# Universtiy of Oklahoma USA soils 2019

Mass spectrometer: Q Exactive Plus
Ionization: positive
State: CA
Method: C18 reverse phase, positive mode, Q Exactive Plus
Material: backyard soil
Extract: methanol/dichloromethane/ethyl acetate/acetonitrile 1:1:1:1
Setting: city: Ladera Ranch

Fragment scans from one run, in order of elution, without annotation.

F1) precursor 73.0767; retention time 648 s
56.050/62
56.058/8
73.077/100

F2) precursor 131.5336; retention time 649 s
69.070/4
70.946/12
86.097/100
91.029/4
105.045/3

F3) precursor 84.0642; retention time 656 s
56.050/60
57.054/100
67.030/7
67.055/5
84.064/93

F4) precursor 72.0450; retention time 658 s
53.039/4
54.035/4
55.019/25
55.055/100
56.050/9
57.058/44
70.066/4
72.045/43

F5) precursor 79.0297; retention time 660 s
52.019/100
79.030/12

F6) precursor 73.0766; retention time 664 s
56.050/78
73.077/100

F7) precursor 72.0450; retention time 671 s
53.039/4
55.019/20
55.055/100
56.050/7
57.058/37
70.066/5
72.045/37

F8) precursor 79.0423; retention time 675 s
52.019/100
79.042/13

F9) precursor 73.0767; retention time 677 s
56.050/76
73.077/100

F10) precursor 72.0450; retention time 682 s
53.039/5
55.019/25
55.055/100
56.050/9
57.058/39
70.066/6
72.045/38

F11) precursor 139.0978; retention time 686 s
53.039/3
54.034/4
55.055/11
56.050/23
57.022/3
57.045/12
57.054/4
58.029/4
59.061/3
68.050/3
69.045/10
70.066/14
70.931/7
70.934/3
71.061/4
72.081/10
80.050/9
81.045/4
85.051/3
95.061/11
96.056/4
96.081/9
97.064/5
97.076/43
98.048/17
98.060/6
98.072/20
98.080/5
98.097/4
111.092/4
112.087/17
121.077/5
122.072/48
122.079/10
122.096/6
139.098/100

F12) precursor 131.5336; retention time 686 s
58.074/4
59.061/3
69.070/5
72.081/4
86.097/100
91.030/4
105.045/4
